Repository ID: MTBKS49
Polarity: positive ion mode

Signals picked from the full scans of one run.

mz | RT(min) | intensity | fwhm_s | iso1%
293.278 | 16.01 | 3.6e1 | 4 | -
401.281 | 16.01 | 2.9e1 | 3 | -
200.163 | 16.01 | 2.8e1 | 6 | -
872.488 | 16.01 | 2.7e1 | 8 | -
573.479 | 16.02 | 7.8e1 | 9 | -
911.534 | 16.02 | 6.4e1 | 10 | 57
831.468 | 16.02 | 5.7e1 | 15 | -
906.562 | 16.02 | 5.0e1 | 13 | -
871.500 | 16.02 | 6.0e1 | 10 | -
426.389 | 16.02 | 3.8e1 | 6 | -
426.384 | 16.03 | 3.8e1 | 4 | -
547.419 | 16.03 | 2.5e1 | 6 | -
149.020 | 16.04 | 6.2e1 | 8 | -
383.358 | 16.05 | 7.9e1 | 14 | -
170.097 | 16.05 | 3.2e1 | 4 | -
486.248 | 16.05 | 3.2e1 | 12 | -
273.166 | 16.06 | 3.1e1 | 3 | -
631.396 | 16.07 | 3.0e1 | 6 | -
618.426 | 16.08 | 3.7e1 | 4 | -
170.093 | 16.08 | 3.2e1 | 3 | -
756.547 | 16.08 | 4.3e1 | 8 | -
633.402 | 16.08 | 3.9e1 | 4 | -
602.430 | 16.08 | 2.7e1 | 3 | -
182.184 | 16.08 | 2.5e1 | 7 | -
738.537 | 16.09 | 4.3e1 | 5 | -
381.231 | 16.09 | 2.9e1 | 5 | -
471.247 | 16.10 | 2.6e1 | 8 | -
262.250 | 16.10 | 2.4e1 | 11 | -
609.409 | 16.12 | 2.4e1 | 11 | -
711.371 | 16.13 | 2.3e1 | 3 | -
146.978 | 16.13 | 2.8e1 | 18 | -
571.497 | 16.13 | 2.5e1 | 4 | -
384.363 | 16.14 | 3.3e1 | 8 | -
631.385 | 16.15 | 3.3e1 | 6 | -
431.245 | 16.15 | 3.0e1 | 5 | -
618.420 | 16.15 | 2.5e1 | 4 | -
649.400 | 16.15 | 2.4e1 | 5 | -
317.204 | 16.16 | 4.6e1 | 9 | -
435.289 | 16.16 | 4.3e1 | 5 | -
190.956 | 16.16 | 3.3e1 | 17 | -
229.138 | 16.17 | 4.3e1 | 10 | -
383.253 | 16.17 | 4.2e1 | 6 | -
316.196 | 16.17 | 3.6e1 | 7 | -
337.328 | 16.17 | 3.1e1 | 6 | -
602.427 | 16.17 | 2.6e1 | 4 | -
724.477 | 16.17 | 2.3e1 | 5 | -
409.376 | 16.18 | 9.0e1 | 14 | -
391.275 | 16.18 | 5.2e1 | 5 | -
381.240 | 16.18 | 2.9e1 | 13 | -
451.284 | 16.18 | 2.6e1 | 7 | -
601.414 | 16.19 | 6.4e1 | 5 | -
600.417 | 16.19 | 4.4e1 | 7 | -
599.405 | 16.19 | 4.1e1 | 10 | -
190.960 | 16.19 | 3.4e1 | 5 | -
615.409 | 16.19 | 3.2e1 | 3 | -
599.398 | 16.19 | 3.9e1 | 7 | -
349.239 | 16.19 | 2.5e1 | 3 | -
570.503 | 16.20 | 9.4e1 | 8 | 42
434.333 | 16.20 | 5.1e1 | 3 | -
399.310 | 16.20 | 4.2e1 | 7 | -
170.096 | 16.20 | 4.1e1 | 9 | -
585.431 | 16.20 | 3.4e1 | 4 | -
584.420 | 16.20 | 3.4e1 | 3 | -
187.144 | 16.20 | 2.5e1 | 5 | -
415.311 | 16.21 | 5.3e1 | 6 | -
417.324 | 16.21 | 3.6e1 | 5 | -
781.539 | 16.21 | 3.4e1 | 3 | -
756.556 | 16.21 | 3.4e1 | 3 | -
171.147 | 16.21 | 2.8e1 | 6 | -
207.157 | 16.21 | 2.5e1 | 5 | -
695.368 | 16.22 | 5.0e1 | 4 | -
750.575 | 16.22 | 3.6e1 | 4 | -
426.375 | 16.22 | 3.2e1 | 6 | -
415.318 | 16.23 | 5.2e1 | 3 | -
399.317 | 16.23 | 4.4e1 | 5 | -
229.137 | 16.23 | 3.9e1 | 3 | -
413.370 | 16.24 | 8.6e1 | 8 | -
780.548 | 16.24 | 5.8e1 | 7 | -
142.096 | 16.24 | 5.0e1 | 14 | -
188.958 | 16.24 | 4.1e1 | 4 | -
414.379 | 16.24 | 3.2e1 | 8 | -
182.186 | 16.24 | 2.3e1 | 6 | -
754.514 | 16.24 | 7.8e1 | 5 | 52
555.511 | 16.24 | 7.1e1 | 4 | -
718.570 | 16.24 | 5.7e1 | 4 | -
105.956 | 16.25 | 2.4e1 | 13 | -
182.191 | 16.26 | 2.4e1 | 14 | -
920.683 | 16.28 | 2.5e1 | 8 | 68
643.279 | 16.29 | 9.1e1 | 7 | -
1261.551 | 16.29 | 8.0e1 | 6 | -
627.285 | 16.29 | 5.0e1 | 4 | -
751.163 | 16.29 | 4.7e1 | 5 | -
1251.523 | 16.29 | 4.6e1 | 4 | 96
729.276 | 16.29 | 4.3e1 | 6 | -
676.278 | 16.29 | 4.2e1 | 6 | -
1321.477 | 16.29 | 3.0e1 | 5 | 65
725.269 | 16.29 | 2.5e1 | 7 | -
717.270 | 16.30 | 1.0e2 | 6 | 55
711.263 | 16.30 | 7.2e1 | 3 | -
723.283 | 16.30 | 6.2e1 | 6 | -
713.188 | 16.30 | 5.0e1 | 7 | -
1228.564 | 16.30 | 4.8e1 | 4 | -
925.635 | 16.30 | 3.7e1 | 4 | -
1277.561 | 16.30 | 3.5e1 | 4 | -
258.125 | 16.30 | 2.7e1 | 3 | -
1322.467 | 16.30 | 2.6e1 | 4 | -
575.263 | 16.30 | 2.3e1 | 3 | -
1283.527 | 16.30 | 2.3e1 | 4 | -
550.206 | 16.30 | 2.3e1 | 5 | -
257.126 | 16.30 | 9.3e1 | 6 | -
713.289 | 16.30 | 8.3e1 | 5 | -
677.257 | 16.30 | 7.9e1 | 4 | -
389.127 | 16.30 | 7.6e1 | 5 | -
581.234 | 16.30 | 6.6e1 | 5 | 54
729.288 | 16.30 | 5.8e1 | 6 | -
283.140 | 16.30 | 5.4e1 | 6 | -
740.289 | 16.30 | 4.8e1 | 6 | -
1279.558 | 16.30 | 4.7e1 | 4 | 76
739.278 | 16.30 | 3.6e1 | 6 | -
613.935 | 16.30 | 3.3e1 | 4 | -
709.268 | 16.30 | 3.3e1 | 5 | -
746.286 | 16.30 | 3.2e1 | 4 | -
734.270 | 16.30 | 2.6e1 | 7 | -
720.271 | 16.30 | 2.4e1 | 6 | -
712.292 | 16.31 | 1.0e2 | 6 | -
1212.559 | 16.31 | 9.9e1 | 5 | -
389.131 | 16.31 | 8.2e1 | 5 | -
1245.556 | 16.31 | 7.8e1 | 5 | 79
581.243 | 16.31 | 7.4e1 | 5 | -
626.274 | 16.31 | 6.5e1 | 5 | -
1262.564 | 16.31 | 6.1e1 | 5 | 78
698.305 | 16.31 | 5.8e1 | 6 | -
693.255 | 16.31 | 5.5e1 | 6 | -
627.278 | 16.31 | 5.3e1 | 5 | -
730.284 | 16.31 | 4.5e1 | 4 | -
1231.561 | 16.31 | 4.5e1 | 4 | 66
727.263 | 16.31 | 4.2e1 | 3 | -
744.290 | 16.31 | 3.7e1 | 4 | -
761.200 | 16.31 | 3.4e1 | 5 | -
320.135 | 16.31 | 3.3e1 | 4 | 55
506.190 | 16.31 | 3.2e1 | 5 | -
522.201 | 16.31 | 2.8e1 | 4 | -
1253.521 | 16.31 | 2.7e1 | 4 | -
1257.573 | 16.32 | 8.3e1 | 5 | 91
1258.553 | 16.32 | 8.0e1 | 5 | -
721.263 | 16.32 | 7.5e1 | 5 | -
664.305 | 16.32 | 7.2e1 | 5 | -
699.268 | 16.32 | 7.2e1 | 6 | 53
650.281 | 16.32 | 5.0e1 | 3 | -
605.565 | 16.32 | 4.9e1 | 3 | -
649.294 | 16.32 | 4.4e1 | 5 | -
741.274 | 16.32 | 4.1e1 | 3 | -
735.284 | 16.32 | 3.9e1 | 4 | -
1319.487 | 16.32 | 3.3e1 | 3 | -
714.196 | 16.32 | 3.1e1 | 2 | -
319.633 | 16.32 | 2.7e1 | 4 | -
595.468 | 16.32 | 2.4e1 | 4 | -
691.285 | 16.33 | 7.8e1 | 6 | -
661.261 | 16.33 | 4.3e1 | 6 | -
881.612 | 16.33 | 3.9e1 | 5 | -
837.577 | 16.33 | 3.0e1 | 7 | -
876.651 | 16.35 | 5.7e1 | 5 | 46
677.248 | 16.35 | 4.2e1 | 3 | -
741.447 | 16.35 | 2.9e1 | 4 | -
557.420 | 16.35 | 6.3e1 | 3 | -
368.334 | 16.35 | 5.0e1 | 5 | -
833.642 | 16.35 | 3.7e1 | 3 | -
736.504 | 16.35 | 3.3e1 | 4 | -
335.254 | 16.36 | 9.0e1 | 5 | -
555.509 | 16.36 | 6.5e1 | 9 | 30
934.534 | 16.36 | 5.8e1 | 4 | -
650.271 | 16.36 | 3.3e1 | 9 | -
905.478 | 16.37 | 1.0e2 | 5 | 61
541.382 | 16.37 | 9.2e1 | 6 | -
501.351 | 16.37 | 8.3e1 | 4 | 38
567.437 | 16.37 | 8.1e1 | 4 | 43
832.626 | 16.37 | 6.6e1 | 5 | -
307.221 | 16.37 | 6.2e1 | 5 | -
854.471 | 16.37 | 5.4e1 | 6 | -
859.430 | 16.37 | 4.5e1 | 4 | -
1015.455 | 16.37 | 4.4e1 | 5 | 53
954.612 | 16.37 | 4.0e1 | 3 | -
882.463 | 16.37 | 3.4e1 | 5 | -
479.334 | 16.37 | 2.4e1 | 4 | -
820.467 | 16.38 | 9.4e1 | 6 | 42
825.415 | 16.38 | 8.6e1 | 5 | 43
461.324 | 16.38 | 7.7e1 | 5 | -
865.455 | 16.38 | 7.3e1 | 4 | -
144.981 | 16.38 | 6.3e1 | 75 | -
780.556 | 16.38 | 5.3e1 | 9 | -
542.396 | 16.38 | 4.1e1 | 6 | -
754.506 | 16.38 | 3.8e1 | 4 | -
440.361 | 16.38 | 2.5e1 | 6 | -
412.341 | 16.38 | 2.5e1 | 4 | -
282.274 | 16.38 | 2.3e1 | 10 | -
832.636 | 16.39 | 6.0e1 | 5 | -
921.455 | 16.39 | 3.8e1 | 6 | -
825.430 | 16.40 | 6.0e1 | 7 | 61
841.394 | 16.40 | 3.5e1 | 5 | -
592.398 | 16.40 | 2.8e1 | 9 | -
